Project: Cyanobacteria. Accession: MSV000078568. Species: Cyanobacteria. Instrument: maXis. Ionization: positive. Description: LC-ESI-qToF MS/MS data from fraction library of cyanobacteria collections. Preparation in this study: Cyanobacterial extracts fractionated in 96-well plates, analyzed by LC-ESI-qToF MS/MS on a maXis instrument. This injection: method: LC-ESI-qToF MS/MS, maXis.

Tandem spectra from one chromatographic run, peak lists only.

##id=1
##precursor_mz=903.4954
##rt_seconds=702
ProductMz	norm. int. %
158.8756	17
226.8245	88
430.6716	35
502.9613	19
503.9622	30
520.9542	32
521.9727	16
536.9445	38
537.9549	78
538.9458	23
564.9230	61
565.9310	44
566.5719	29
574.9238	16
580.9420	39
605.9083	18
606.9075	46
623.8918	29
624.9127	100
625.9146	58
634.5150	29
770.4299	23

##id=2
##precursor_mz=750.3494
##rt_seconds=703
ProductMz	norm. int. %
692.9537	4
708.9790	100
709.9822	51
710.9783	52
711.9791	23

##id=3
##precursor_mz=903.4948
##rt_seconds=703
ProductMz	norm. int. %
226.8223	88
430.6790	31
494.2834	25
503.9555	43
520.9587	25
521.9586	22
536.9448	48
537.9505	95
538.9589	44
547.9277	21
564.9303	76
565.9229	34
580.9466	36
605.9150	27
606.9114	48
607.9158	26
624.9125	100
625.9108	39
626.9124	27
634.5162	50
770.4188	26
885.0502	26

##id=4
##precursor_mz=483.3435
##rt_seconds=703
ProductMz	norm. int. %
129.9186	4
133.0109	5
182.7990	5
197.1225	5
204.9695	100
205.9719	22
206.9717	7
212.9692	5
216.8032	5
256.1197	4
274.9604	5
318.9454	5
330.9849	5
411.4966	6
439.0147	5
441.0433	25
442.0644	9
457.9726	4
464.5552	4
480.2493	5
480.2822	5
480.9942	45

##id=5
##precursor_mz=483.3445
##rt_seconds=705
ProductMz	norm. int. %
204.9685	100
205.9716	11
441.0500	13
480.9876	13

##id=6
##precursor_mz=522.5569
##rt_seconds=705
ProductMz	norm. int. %
147.9156	45
184.7784	36
188.9983	41
220.8194	40
226.1237	36
247.0597	39
268.1566	45
271.1254	43
282.1609	59
292.9363	43
342.9642	44
346.9649	41
462.9625	40
519.0176	60
519.2674	42
519.5428	44
520.1326	43
520.2450	100
520.5339	41
520.9575	94
520.9990	63
521.0467	67

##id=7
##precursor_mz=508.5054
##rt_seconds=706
ProductMz	norm. int. %
97.0455	55
102.0379	44
115.9881	43
171.9792	47
242.9876	50
254.1409	85
256.1192	100
256.1520	49
304.8021	53
430.9349	48
438.9081	62
441.0440	46
442.0688	55
444.1061	50
445.7003	43
469.0625	93
470.0678	46
477.8406	46
492.2725	51
505.1682	43
506.0269	45
506.2407	70

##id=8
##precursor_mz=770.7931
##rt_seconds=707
ProductMz	norm. int. %
107.9124	8
158.8734	25
226.8239	100
245.9825	10
252.7477	8
270.9946	7
291.0502	8
362.7215	24
416.9894	8
430.6651	45
443.0547	8
469.6759	7
495.2661	8
562.5981	9
566.5690	17
583.5473	7
597.5592	8
634.5195	16
635.6183	7
767.1068	10
767.3378	8
769.0306	9

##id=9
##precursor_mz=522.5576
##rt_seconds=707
ProductMz	norm. int. %
200.9729	43
210.1115	62
226.1209	45
226.8234	78
232.8488	45
244.0771	49
253.0007	47
254.1451	64
270.1276	45
270.1638	79
282.1544	72
284.1893	52
289.0550	44
320.6819	49
321.7834	58
379.0663	48
382.1278	46
455.0582	100
465.2552	52
473.0787	48
492.2714	46
520.9545	44

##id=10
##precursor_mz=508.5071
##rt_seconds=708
ProductMz	norm. int. %
130.0819	50
142.9767	41
165.9961	40
166.9122	45
180.0717	38
227.8195	66
254.1404	43
255.1361	42
258.1379	73
271.1743	48
284.1368	53
296.1242	39
370.9581	75
402.9957	39
436.0028	45
441.0483	100
442.0582	44
469.0556	38
492.2766	56
505.0446	54
505.1507	76
506.2405	69

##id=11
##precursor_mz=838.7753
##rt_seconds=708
ProductMz	norm. int. %
158.8769	15
162.9480	9
226.8233	100
243.8103	8
265.8115	8
275.0236	8
294.7766	10
295.7888	8
362.7270	19
379.6996	11
430.6729	34
469.6708	9
515.5964	9
524.5410	8
566.5616	26
634.5137	16
702.4609	27
770.4016	10
795.1322	9
836.0319	11
836.9869	9
837.1088	15

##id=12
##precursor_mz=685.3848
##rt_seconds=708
ProductMz	norm. int. %
147.0315	16
148.9624	14
221.9586	14
226.8276	18
228.8233	15
238.9618	17
284.8473	24
294.9411	15
298.8939	13
330.9846	13
340.8332	32
341.0255	13
354.8703	13
358.8210	15
428.8479	35
429.8451	15
586.1245	12
681.0070	12
681.2222	12
683.0497	100
683.6273	16
683.8162	57

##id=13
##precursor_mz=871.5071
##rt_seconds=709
ProductMz	norm. int. %
226.8230	18
430.6685	4
532.9537	38
533.9539	17
534.9572	5
566.5732	4
591.9352	39
592.9395	100
593.9425	42
594.9482	17

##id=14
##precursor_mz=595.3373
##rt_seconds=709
ProductMz	norm. int. %
133.0155	41
148.9331	42
154.9963	54
158.8758	55
192.0122	46
226.8207	89
256.9479	46
270.1237	40
287.0257	48
310.7367	41
314.0059	42
320.6883	39
388.9967	41
493.2796	59
524.9935	100
530.2182	69
551.2801	39
555.1442	59
563.0168	41
592.0579	46
592.9576	39
593.0223	43

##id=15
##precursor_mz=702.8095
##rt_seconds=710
ProductMz	norm. int. %
158.8742	37
199.2477	9
216.8002	13
226.8219	73
294.7888	9
296.8260	9
302.9708	10
330.9884	9
362.7212	33
393.9472	9
401.7015	9
430.6718	100
431.6684	10
566.5715	33
639.1470	9
698.0916	8
698.5982	18
699.0126	13
699.0843	12
700.0233	11
701.0076	12
701.1165	18

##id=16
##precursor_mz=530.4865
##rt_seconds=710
ProductMz	norm. int. %
107.9039	35
158.8725	53
202.9907	36
226.8236	97
229.0007	40
236.9850	42
240.8278	31
332.9962	31
339.1582	40
362.7193	51
363.7226	34
396.6798	32
433.0299	32
486.0615	35
489.0699	33
489.1139	33
490.0695	34
526.3781	33
527.0262	34
527.1088	100
528.1127	33
528.2469	42

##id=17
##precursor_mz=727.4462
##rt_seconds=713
ProductMz	norm. int. %
150.0494	40
226.8217	72
243.8095	32
283.0333	32
311.0723	33
320.7775	33
341.0548	35
343.9554	33
426.8399	33
428.8475	40
430.6698	45
530.2551	31
579.6083	31
628.1877	35
656.1799	31
685.0463	100
686.0557	40
687.0428	52
688.0600	38
706.0820	35
723.0867	32
724.2247	31

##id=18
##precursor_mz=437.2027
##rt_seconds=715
ProductMz	norm. int. %
108.0321	48
129.9118	57
158.8834	53
170.9111	52
184.7944	62
232.8514	60
252.7315	57
262.7479	48
272.9425	62
300.8214	52
302.8147	61
320.6815	66
369.0795	47
370.9487	94
371.9624	57
376.0242	55
433.9039	56
434.0341	60
434.9485	56
435.0564	100

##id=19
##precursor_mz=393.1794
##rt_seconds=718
ProductMz	norm. int. %
120.9625	57
130.0863	42
158.8757	100
226.8326	62
240.9666	62
257.9274	46
280.9721	50
298.7342	48
360.8679	46
361.9909	48
375.0409	49
376.9847	56
390.9862	86
391.0218	49

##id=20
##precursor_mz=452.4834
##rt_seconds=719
ProductMz	norm. int. %
158.8659	70
186.9312	67
188.9735	66
191.0215	78
228.1349	69
242.1553	56
384.9463	70
386.9676	91
392.9928	86
393.9791	58
396.9535	55
413.0312	58
448.9725	70
449.9044	56
449.9430	52
450.0287	61
450.1280	72
450.9663	100

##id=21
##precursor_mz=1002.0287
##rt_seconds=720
ProductMz	norm. int. %
215.8116	6
218.9768	7
226.8223	22
227.8286	6
265.8117	7
270.8207	7
307.7918	9
362.7224	8
366.6953	6
372.7531	6
473.8744	8
490.5890	8
494.2871	100
495.2863	41
496.3050	10
497.1208	8
498.1150	8
524.5138	6
615.7919	6
634.5173	8
872.3031	7
917.0679	6

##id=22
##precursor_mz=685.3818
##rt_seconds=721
ProductMz	norm. int. %
107.9061	16
123.0277	11
146.9833	12
150.0436	10
226.8234	12
275.0149	10
302.9919	15
311.1299	11
311.7617	10
340.8273	11
343.6642	10
369.1447	14
395.7301	13
406.9946	10
520.2836	13
559.0931	10
572.8528	11
652.5780	11
664.0807	11
665.0601	28
667.1595	11
683.0492	100

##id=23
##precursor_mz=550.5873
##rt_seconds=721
ProductMz	norm. int. %
122.0282	10
130.0865	10
226.1266	10
230.9404	12
254.1374	13
268.1506	11
272.9604	22
284.1320	12
298.1849	20
338.1667	10
462.2308	10
480.9902	27
508.2591	100
509.2621	39
510.2697	21
518.5410	12
520.2876	10
548.0259	18
548.0585	10
548.2075	10
549.0213	16
549.0688	10

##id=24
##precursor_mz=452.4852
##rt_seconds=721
ProductMz	norm. int. %
137.0533	51
154.0817	56
161.1681	50
171.9399	43
186.9340	42
186.9747	54
190.7907	57
228.1290	50
256.1517	51
305.0137	43
317.7392	43
318.6830	58
367.9267	49
370.9544	44
381.0745	43
392.9821	66
412.9508	43
414.0307	43
419.0195	52
431.6863	44
450.1125	46
450.9588	100

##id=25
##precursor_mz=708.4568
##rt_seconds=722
ProductMz	norm. int. %
130.0889	6
158.8754	8
226.8260	12
243.9030	5
370.9504	5
382.9179	5
438.9577	32
439.9565	11
447.6884	5
494.9866	100
495.9895	29
496.9883	10
551.0157	36
552.0182	20
566.6008	5
607.0462	13
608.0617	7
663.0782	40
664.0827	24
665.0873	6
705.1176	6
706.7234	12

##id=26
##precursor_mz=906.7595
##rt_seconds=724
ProductMz	norm. int. %
158.8727	23
226.8232	100
244.9620	11
245.0053	13
265.8203	10
336.9608	8
357.0250	9
362.7188	19
430.6748	18
460.9639	10
494.2834	11
515.6690	9
566.5675	8
634.5130	13
702.4803	15
759.9229	9
770.4064	23
838.3722	9
903.0541	45
904.0566	30
905.0616	15
905.1364	9

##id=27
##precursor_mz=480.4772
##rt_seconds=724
ProductMz	norm. int. %
109.0393	38
226.0190	38
242.1541	36
243.8077	37
254.1407	52
256.1247	100
257.0821	36
328.9764	34
330.7790	42
371.9635	42
394.0069	34
407.0548	38
410.7026	35
413.0640	36
435.1272	41
441.0462	77
442.0499	36
443.0752	34
476.9406	34
477.1231	40
477.2621	35
478.2615	52

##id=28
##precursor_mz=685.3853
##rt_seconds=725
ProductMz	norm. int. %
683.0490	100

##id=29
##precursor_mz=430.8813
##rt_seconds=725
ProductMz	norm. int. %
101.0077	6
148.9406	7
158.8739	20
159.8778	8
184.7945	6
226.8239	100
227.8211	10
252.7443	5
294.7790	5
306.9724	6
311.1043	5
311.1270	5
312.1179	9
360.9781	6
362.7127	10
364.7707	5
386.9912	5
428.8725	6
428.9260	7
429.0092	11
429.0708	13
429.1609	5

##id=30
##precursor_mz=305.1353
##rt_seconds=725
ProductMz	norm. int. %
194.9894	27
212.1198	100
236.8506	34
302.9356	58
302.9743	32
305.1365	35

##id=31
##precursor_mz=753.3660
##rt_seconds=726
ProductMz	norm. int. %
188.9790	13
226.8306	11
227.8316	7
243.8097	11
252.9150	8
290.7683	8
362.7378	7
403.9787	6
430.6820	8
438.0487	7
441.0594	6
583.5466	9
683.0349	11
685.0482	100
686.0455	59
686.1293	11
687.0439	9
693.9580	9
708.9819	7
709.9764	7
710.9744	9
751.1012	8

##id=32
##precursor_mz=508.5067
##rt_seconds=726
ProductMz	norm. int. %
97.0493	12
128.0506	12
149.0474	10
186.0790	25
226.8251	18
242.1479	14
256.1197	100
257.1234	11
270.1632	15
283.2007	11
284.1336	75
285.1337	27
326.1588	15
340.1729	11
354.1781	12
436.9956	13
438.0196	11
438.3402	11
441.0509	31
505.0540	15
506.0442	11
506.2381	11

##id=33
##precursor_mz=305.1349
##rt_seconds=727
ProductMz	norm. int. %
148.9406	56
174.9153	58
197.0026	60
197.9138	47
212.1155	76
245.0410	55
250.3027	57
301.9507	42
302.9196	34
305.1379	100

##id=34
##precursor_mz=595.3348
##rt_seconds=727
ProductMz	norm. int. %
154.9767	41
158.8709	100
204.9680	38
214.9681	39
226.8269	45
252.7253	41
269.1377	44
277.0523	38
281.0726	44
286.9788	38
294.7875	39
336.9462	40
346.9611	38
354.0808	41
358.1833	38
367.0116	39
524.9883	76
529.1110	38
552.2681	45
552.9912	41
564.0184	51
593.0156	67

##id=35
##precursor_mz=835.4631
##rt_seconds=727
ProductMz	norm. int. %
129.9187	10
158.8729	23
172.9806	100
173.9836	9
176.0430	13
226.8224	48
256.8097	9
281.0092	11
294.7676	9
330.0522	9
362.7201	15
430.3607	10
498.8529	10
566.5677	31
568.5866	9
634.5227	15
685.0471	14
686.0337	10
702.4564	15
770.4146	11
771.0759	14
833.1340	10

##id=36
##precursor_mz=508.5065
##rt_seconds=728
ProductMz	norm. int. %
137.0205	12
170.9656	11
187.9958	11
228.1106	12
242.1476	13
254.1593	10
256.1184	100
284.1338	65
285.1382	21
298.1411	15
301.8017	11
326.1670	11
340.1626	14
370.9492	15
436.9857	13
438.8956	10
441.0509	24
470.8371	19
505.0359	14
505.1383	10
506.0810	13
506.2799	13

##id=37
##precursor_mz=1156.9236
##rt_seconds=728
ProductMz	norm. int. %
158.8682	7
175.0046	7
216.8060	7
226.8254	16
264.9802	7
294.7838	7
310.9155	8
362.7192	9
386.0561	8
430.6767	9
494.2875	100
495.2837	31
496.2906	16
533.6035	8
538.9328	7
611.5736	7
706.4462	7
738.3969	7
823.5069	8
893.0348	7
970.7505	8
1023.2233	8

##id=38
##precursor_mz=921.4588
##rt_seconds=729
ProductMz	norm. int. %
226.8229	19
256.9557	13
362.7257	13
441.0472	15
508.2564	9
564.8809	11
582.8832	25
583.8781	13
592.8594	26
593.8642	19
594.8530	11
610.8597	11
624.8681	100
625.8709	59
626.8672	54
627.8619	25
641.8600	22
642.8660	96
643.8707	32
644.8636	23
719.4395	10
904.0107	11

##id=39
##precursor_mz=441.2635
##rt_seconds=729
ProductMz	norm. int. %
196.9634	64
216.7973	67
234.8649	57
314.9830	54
323.9950	60
336.9495	58
356.9456	85
370.9631	63
371.9528	64
377.0352	76
388.9849	52
397.1237	63
399.0080	52
405.9956	61
406.9620	54
434.9857	61
436.9916	54
438.2744	97
438.9816	75
439.0891	100
439.2630	72
439.5357	61

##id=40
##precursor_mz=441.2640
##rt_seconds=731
ProductMz	norm. int. %
100.0145	63
158.8733	75
274.9588	70
283.0164	62
302.0092	67
302.8082	75
353.6952	82
356.9439	58
370.9619	100
376.0434	77
381.9794	62
397.9763	73
438.0027	95
438.2440	83
438.8954	53
439.2614	72

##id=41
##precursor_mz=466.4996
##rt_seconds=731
ProductMz	norm. int. %
150.0535	44
151.0304	40
158.8683	41
158.9536	48
173.0238	41
214.1347	42
242.1504	42
243.8067	65
265.8122	82
291.8340	47
294.9957	46
302.8116	41
380.8956	41
396.8542	43
427.0346	83
428.0541	50
463.0119	45
463.0281	79
463.1743	57
463.5179	78
464.0348	100
464.9879	78

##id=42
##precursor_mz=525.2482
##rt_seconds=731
ProductMz	norm. int. %
102.0397	7
158.9109	7
187.9550	7
212.1196	7
226.8216	7
304.7946	8
324.8871	6
362.7144	6
372.1580	6
392.8861	8
436.9833	7
455.0397	7
456.0847	7
480.2447	100
481.2420	32
483.0713	6
485.5312	8
522.0248	6
522.3011	52
522.9957	7
523.1434	9
523.3104	26

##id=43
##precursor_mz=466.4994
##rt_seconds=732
ProductMz	norm. int. %
148.9355	37
155.0211	70
193.0140	39
242.1448	40
262.7961	43
265.8074	65
266.8127	35
270.1629	31
300.7902	36
315.0147	31
362.7256	37
396.6837	35
427.0369	32
428.0486	46
452.0920	35
463.0125	37
463.5115	69
463.9594	37
464.0372	100
464.1127	40
464.2621	52
464.9756	34

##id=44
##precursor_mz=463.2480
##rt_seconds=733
ProductMz	norm. int. %
120.9166	46
150.0445	38
158.8814	93
160.9256	34
214.9678	36
226.8221	100
227.8254	38
243.8001	41
259.7666	45
275.0098	36
326.7144	36
326.7503	35
337.9469	35
392.9903	38
393.1226	36
396.6917	36
419.1032	53
448.1507	38
452.0328	49
460.0443	40
460.8972	37
461.1296	35

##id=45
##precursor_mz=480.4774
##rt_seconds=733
ProductMz	norm. int. %
130.0819	18
226.8201	38
229.1052	39
243.8022	21
256.1176	100
257.1231	31
258.1193	17
270.1630	28
284.1317	25
322.7468	17
344.6565	18
437.0373	19
441.0480	56
441.0883	33
442.0412	30
453.8064	17
476.9886	20
477.0639	24
477.1081	25
477.2436	43
477.5223	17
478.2607	44

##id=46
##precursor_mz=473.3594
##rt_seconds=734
ProductMz	norm. int. %
115.9836	25
116.9818	10
119.0213	14
138.0516	10
172.0193	27
172.0440	11
174.0141	11
194.9891	14
267.8769	16
297.9511	11
390.7129	10
403.9463	10
418.9987	14
430.0839	10
459.0244	11
470.0063	10
470.0654	24
470.8402	100
470.9387	11
471.0246	16
471.5130	14
471.8446	23

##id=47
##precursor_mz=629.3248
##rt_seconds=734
ProductMz	norm. int. %
122.0309	100
150.0454	60
154.9815	23
211.0000	19
226.8248	26
261.0035	21
265.8292	19
296.0453	20
324.8727	27
348.9956	22
351.0107	20
356.9494	20
427.0123	18
438.0358	24
465.0783	19
563.0688	20
625.1253	32
626.1249	28
626.9757	28
627.0200	38
627.0778	27
627.1529	43

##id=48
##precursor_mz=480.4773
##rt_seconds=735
ProductMz	norm. int. %
174.9467	15
211.1271	15
226.8164	14
227.1354	13
228.1007	38
243.8020	17
245.7886	12
253.1268	13
256.1188	100
284.1391	23
310.1317	16
312.1440	12
315.9969	13
382.1960	13
441.0473	95
442.0581	27
443.0604	16
446.1068	12
447.0273	13
474.0429	19
476.9663	14
478.9747	19

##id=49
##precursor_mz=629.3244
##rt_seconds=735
ProductMz	norm. int. %
122.0289	100
124.0157	17
148.0291	18
150.0441	41
156.9089	20
200.8343	17
262.9832	17
280.9890	17
284.1082	17
313.9355	17
321.0196	18
326.1322	17
346.9903	17
348.9975	25
353.0336	17
354.6908	19
526.1682	17
598.5696	22
625.1139	19
625.3132	17
626.9697	19
627.1370	41

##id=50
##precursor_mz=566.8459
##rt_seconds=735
ProductMz	norm. int. %
158.8739	36
226.8235	60
254.1442	9
267.7785	9
282.1399	9
283.1737	9
292.0140	11
294.7693	31
314.1646	11
362.7204	100
363.7242	21
430.6713	53
431.6749	23
465.2581	9
510.2767	21
512.2910	9
522.2718	9
530.2335	10
547.0433	10
564.3078	19
564.5470	11
565.3052	12

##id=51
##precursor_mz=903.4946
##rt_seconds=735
ProductMz	norm. int. %
226.8220	100
227.8248	15
265.8098	13
270.8258	12
294.7795	13
362.7204	19
430.6670	21
459.9648	19
460.9645	15
519.9492	27
520.9982	12
546.9547	18
566.5826	22
574.9369	13
605.9417	14
606.9288	19
627.9830	12
634.5140	17
660.9102	24
770.4190	12
900.0696	15
901.0756	18

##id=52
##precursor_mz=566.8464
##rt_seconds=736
ProductMz	norm. int. %
90.9372	8
158.8736	22
160.8801	8
200.9386	9
226.8235	100
281.9199	9
282.1495	16
283.1526	10
286.9616	8
294.7726	23
294.9443	8
338.0493	9
362.7215	67
370.0453	9
428.6619	9
430.6669	20
431.6597	8
520.2817	12
530.2263	20
564.9987	10
565.0526	8
565.3163	11

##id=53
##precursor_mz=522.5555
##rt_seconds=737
ProductMz	norm. int. %
226.8248	13
227.0005	13
244.9771	100
245.9756	24
250.8440	13
254.1403	21
256.1217	13
264.9996	15
282.1654	13
282.9829	14
421.0081	16
438.9062	18
442.0469	15
456.0675	13
480.2420	95
480.3123	14
481.2511	39
519.2597	24
520.0496	15
520.2864	19
521.0115	21
521.0485	37

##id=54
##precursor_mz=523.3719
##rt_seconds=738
ProductMz	norm. int. %
184.7943	5
203.8049	5
226.8250	8
233.9179	6
240.1314	5
244.9762	100
245.9753	5
246.9766	9
249.0486	5
254.1393	9
256.8236	5
265.2167	6
265.8195	6
271.1578	5
296.1720	5
330.6557	5
366.9922	6
480.2416	29
481.2400	10
492.2861	5
521.0270	9
521.2836	9

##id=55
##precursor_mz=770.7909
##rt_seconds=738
ProductMz	norm. int. %
120.9976	10
158.8737	24
160.8751	9
215.9723	9
226.8226	100
265.8073	21
294.8385	9
326.0353	8
336.7415	9
353.0745	8
362.7250	18
424.0828	9
430.6714	20
494.2786	8
566.5656	16
634.5184	25
660.5789	8
702.4738	10
767.0974	9
767.5239	9
768.0987	17
769.0287	17

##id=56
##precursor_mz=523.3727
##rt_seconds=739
ProductMz	norm. int. %
244.9765	100
245.9814	14
254.1453	4
480.2403	18
481.2473	5
520.2675	4

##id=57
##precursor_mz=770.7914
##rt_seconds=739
ProductMz	norm. int. %
93.0221	19
158.8795	38
165.0288	17
226.8227	100
232.8453	16
265.8050	16
292.8006	17
303.0471	17
325.0270	16
362.7246	40
430.6692	71
432.6724	23
521.9612	16
565.5211	18
566.5644	63
567.5687	25
577.9909	16
634.5085	23
702.4596	23
766.2021	17
767.1057	23
768.2850	21

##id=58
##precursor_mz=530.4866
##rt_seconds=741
ProductMz	norm. int. %
143.9939	28
158.8753	58
226.8214	100
226.8596	27
227.8298	22
254.9431	21
268.1365	21
304.9680	20
305.0653	19
320.9696	19
326.9283	21
332.9270	22
342.0175	24
360.0598	20
364.9601	20
431.6897	21
475.6853	23
482.2407	24
519.3558	27
526.5558	24
527.0945	20
528.2581	32

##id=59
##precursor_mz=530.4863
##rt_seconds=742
ProductMz	norm. int. %
107.9928	30
140.0639	28
158.8740	49
175.8528	36
195.8845	30
213.9949	36
226.8248	100
243.8062	42
270.1596	33
277.9863	33
342.0727	30
362.7180	49
394.9386	38
430.6655	33
455.0952	35
461.7598	29
481.2890	36
483.2520	30
510.1277	32
522.9974	34
527.5467	29
528.2563	88

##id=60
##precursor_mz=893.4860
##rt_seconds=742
ProductMz	norm. int. %
132.9902	9
158.8742	16
226.8285	37
229.0728	9
242.7824	9
265.8117	13
282.8188	10
285.8238	9
315.0252	10
535.9583	10
538.9373	100
539.9385	75
540.9420	14
549.9342	10
608.9204	12
609.9207	20
610.9284	11
614.8923	10
758.4310	10
888.6500	10
889.0583	15
890.0746	14

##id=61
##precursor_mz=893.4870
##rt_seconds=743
ProductMz	norm. int. %
158.8745	8
165.0365	7
210.1111	8
226.8207	28
362.7205	12
430.6721	9
466.2721	10
532.0521	7
538.9385	100
539.9350	35
540.9389	18
569.9666	10
593.9222	8
608.9146	13
609.9314	12
610.9260	8
611.9334	8
614.9056	12
622.5391	8
889.0732	23
891.0477	7
891.1210	8

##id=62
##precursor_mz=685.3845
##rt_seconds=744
ProductMz	norm. int. %
105.0146	7
137.0393	7
151.0427	6
158.8741	11
185.0324	9
208.9480	6
226.8175	7
265.8080	9
265.8650	6
290.9921	7
324.7080	6
324.9231	7
328.8969	6
344.8782	6
408.9709	8
447.6585	6
619.0289	6
670.9766	6
680.9725	6
683.0468	100
683.2488	6
683.6221	6

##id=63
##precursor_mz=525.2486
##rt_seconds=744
ProductMz	norm. int. %
226.8239	17
231.9994	17
244.9808	35
322.7148	18
324.8872	21
330.6667	18
370.9657	17
406.9703	16
430.6824	22
450.0351	17
455.0146	23
455.0617	29
480.2459	72
480.3214	21
481.2435	39
482.2718	21
522.0522	18
522.3023	100
522.9795	17
523.1290	39
523.2026	24
523.3028	70
